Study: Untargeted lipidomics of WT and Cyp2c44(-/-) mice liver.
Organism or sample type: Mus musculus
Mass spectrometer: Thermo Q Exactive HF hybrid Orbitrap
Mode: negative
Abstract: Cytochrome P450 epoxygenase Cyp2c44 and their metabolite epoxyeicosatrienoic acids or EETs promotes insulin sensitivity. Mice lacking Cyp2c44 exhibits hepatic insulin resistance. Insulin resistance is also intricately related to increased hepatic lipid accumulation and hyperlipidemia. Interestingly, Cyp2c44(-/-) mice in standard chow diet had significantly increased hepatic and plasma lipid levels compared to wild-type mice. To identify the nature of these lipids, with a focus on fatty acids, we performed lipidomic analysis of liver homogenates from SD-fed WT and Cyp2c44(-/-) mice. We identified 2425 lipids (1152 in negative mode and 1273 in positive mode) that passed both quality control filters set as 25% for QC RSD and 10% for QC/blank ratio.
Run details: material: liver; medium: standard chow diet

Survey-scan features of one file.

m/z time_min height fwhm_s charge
551.469 7.28 4.0e6 8 1
467.320 7.28 1.7e6 5 -
917.541 7.30 5.0e6 11 1
479.321 7.30 1.3e6 6 1
788.510 7.30 1.3e6 5 -
815.488 7.32 3.4e6 7 1
864.542 7.32 2.9e6 6 1
858.552 7.32 2.8e6 6 1
923.507 7.32 1.6e6 5 1
834.552 7.33 3.8e6 8 1
882.552 7.33 2.5e6 8 1
832.536 7.35 1.9e6 5 1
582.414 7.35 1.6e6 6 1
865.503 7.39 1.4e8 6 1
589.389 7.39 1.5e6 4 -
492.346 7.41 1.5e6 5 1
521.458 7.41 1.3e6 7 1
816.541 7.43 7.1e6 6 1
842.556 7.43 4.6e6 14 1
862.582 7.43 4.2e6 8 1
776.488 7.43 3.2e6 5 1
840.541 7.43 2.2e6 6 1
860.567 7.45 5.6e6 9 1
802.501 7.45 1.3e6 4 1
917.540 7.47 4.0e6 7 1
818.556 7.49 1.3e7 6 1
866.555 7.49 6.5e6 7 1
494.362 7.49 2.9e6 4 1
730.504 7.49 1.3e6 4 -
841.504 7.50 2.3e7 6 1
523.474 7.50 3.0e6 6 1
791.488 7.50 2.8e6 9 1
844.571 7.50 2.4e6 11 1
465.431 7.52 8.0e6 4 1
868.522 7.52 6.6e6 4 1
882.551 7.52 3.1e6 8 1
858.551 7.52 3.0e6 7 1
774.530 7.52 1.4e6 8 1
816.541 7.54 8.0e6 6 1
899.530 7.54 4.0e6 6 1
535.474 7.54 2.4e6 6 1
754.504 7.54 1.7e6 13 1
537.490 7.54 1.6e6 5 1
588.430 7.56 1.4e6 8 1
817.504 7.58 4.8e7 9 1
495.442 7.58 4.8e6 5 1
886.582 7.58 1.5e6 14 1
804.520 7.60 4.0e6 8 1
802.527 7.60 1.6e6 4 1
828.483 7.60 1.4e6 4 1
824.508 7.60 1.3e6 4 1
624.425 7.62 3.0e6 5 1
826.524 7.62 2.0e6 9 1
838.524 7.62 1.5e6 8 1
874.582 7.62 1.4e6 5 1
764.551 7.65 5.8e7 4 1
590.446 7.65 3.0e7 4 1
651.447 7.65 3.4e6 7 1
634.472 7.65 2.6e6 3 -
850.525 7.65 1.9e6 6 1
667.443 7.65 1.5e6 19 -
867.519 7.67 4.9e7 4 1
843.519 7.67 4.2e7 4 1
283.265 7.67 1.9e7 3 1
901.545 7.67 1.2e7 5 1
917.540 7.67 1.1e7 5 1
309.281 7.67 5.5e6 3 -
798.530 7.67 3.9e6 9 1
479.447 7.67 3.4e6 4 1
383.190 7.67 3.4e6 5 1
593.515 7.67 3.3e6 6 1
329.270 7.67 2.9e6 4 -
665.427 7.67 2.7e6 5 1
479.357 7.67 2.4e6 4 1
865.503 7.67 1.9e6 4 1
789.530 7.67 1.8e6 4 1
616.462 7.67 1.7e6 6 1
649.433 7.67 1.5e6 8 -
231.932 7.67 1.5e6 7 -
793.504 7.69 5.0e7 4 1
819.518 7.69 1.9e7 4 1
866.556 7.69 1.3e7 5 1
842.557 7.69 9.1e6 5 1
743.486 7.69 4.2e6 3 1
383.354 7.69 2.7e6 6 1
738.473 7.69 2.1e6 5 1
736.457 7.69 1.6e6 4 -
602.446 7.71 2.6e7 4 1
509.458 7.71 3.7e6 4 1
572.435 7.71 2.9e6 6 1
892.572 7.71 2.8e6 5 1
894.587 7.71 2.8e6 7 1
560.435 7.72 1.9e7 4 1
854.499 7.72 1.5e7 4 1
826.562 7.72 3.7e6 5 1
861.514 7.72 2.6e6 5 1
859.499 7.72 2.0e6 4 1
886.583 7.72 1.8e6 5 1
699.433 7.74 9.0e6 5 1
683.438 7.74 5.7e6 5 1
819.560 7.74 1.7e6 9 1
689.404 7.74 1.5e6 5 -
778.504 7.76 1.2e7 5 1
604.462 7.78 5.9e7 4 1
769.504 7.78 1.2e7 5 1
869.535 7.78 5.5e6 4 1
846.587 7.78 3.7e6 10 1
754.504 7.78 2.2e6 6 1
623.408 7.78 1.6e6 4 1
804.520 7.80 7.1e6 7 1
872.546 7.80 4.4e6 7 1
818.556 7.80 3.4e6 11 -
808.493 7.80 2.2e6 3 1
862.583 7.80 2.2e6 9 1
901.546 7.81 1.6e7 4 1
806.534 7.81 5.0e6 8 1
905.519 7.81 3.9e6 4 1
844.570 7.81 3.1e6 6 1
633.437 7.81 2.5e6 8 1
870.587 7.81 2.5e6 12 1
587.432 7.81 1.3e6 7 1
922.561 7.83 3.4e6 4 1
830.499 7.85 1.3e7 6 1
864.541 7.85 3.5e6 5 1
850.523 7.85 2.1e6 6 1
826.524 7.85 1.5e6 5 1
819.520 7.87 3.8e7 4 1
574.451 7.87 2.1e7 8 1
866.556 7.87 6.1e6 7 1
842.556 7.87 5.7e6 4 1
681.422 7.87 2.4e6 9 1
840.541 7.87 2.0e6 4 1
784.493 7.89 8.3e6 6 1
845.534 7.89 1.9e6 7 -
618.477 7.91 1.5e7 5 1
881.519 7.91 6.3e6 7 1
782.535 7.91 3.6e6 11 1
886.583 7.91 1.8e6 6 1
917.540 7.91 1.7e6 5 1
855.503 7.92 6.8e6 5 1
834.509 7.92 5.6e6 5 1
806.498 7.92 4.3e6 6 1
565.520 7.92 2.5e6 6 1
898.561 7.95 1.3e7 5 1
778.504 7.95 6.3e6 6 1
798.530 7.95 6.1e6 8 1
776.489 7.95 3.2e6 5 1
616.462 7.95 1.9e6 7 1
579.536 7.95 1.6e6 5 1
577.520 7.95 1.5e6 6 1
754.504 7.95 1.4e6 6 1
822.532 7.96 1.0e7 6 1
795.519 7.96 8.6e6 5 1
507.478 7.96 8.1e6 5 1
734.477 7.96 1.8e6 5 1
824.546 7.98 3.7e7 4 1
848.546 7.98 3.5e7 6 1
901.544 7.98 7.3e6 6 1
537.489 7.98 3.2e6 6 1
780.483 7.98 2.4e6 4 1
900.532 7.98 1.4e6 4 -
874.561 8.04 8.7e7 5 1
816.519 8.04 1.7e7 5 1
769.503 8.04 1.5e7 5 1
771.518 8.04 1.2e7 5 1
810.509 8.04 1.1e7 5 1
842.534 8.04 4.1e6 3 1
894.587 8.04 2.2e6 7 1
881.519 8.06 1.7e7 5 1
870.588 8.06 2.4e6 5 1
652.456 8.06 1.9e6 5 1
736.493 8.08 6.9e6 6 1
907.535 8.08 1.8e6 4 1
521.494 8.08 1.6e6 4 1
734.477 8.08 1.3e6 4 1
760.493 8.09 4.7e7 4 1
790.504 8.09 1.5e7 4 1
588.467 8.09 9.5e6 4 1
900.577 8.09 1.4e6 6 -
806.499 8.11 9.5e7 4 1
832.514 8.11 1.0e7 4 1
804.520 8.11 2.8e6 6 1
786.509 8.13 5.4e7 5 1
836.546 8.13 9.7e6 5 1
782.536 8.13 2.7e6 5 1
632.493 8.13 1.9e6 5 1
719.535 8.13 1.3e6 3 -
850.561 8.15 5.6e7 5 1
820.514 8.15 7.1e6 5 -
862.561 8.15 2.3e6 5 1
846.530 8.15 1.6e6 5 1
607.567 8.15 1.4e6 5 1
857.519 8.17 1.2e8 6 1
774.530 8.17 8.2e6 6 1
745.551 8.17 3.7e6 5 1
824.546 8.19 5.0e7 5 1
883.534 8.19 4.3e7 5 1
800.546 8.19 4.3e7 7 1
673.505 8.19 1.4e6 5 1
736.493 8.21 9.6e6 5 1
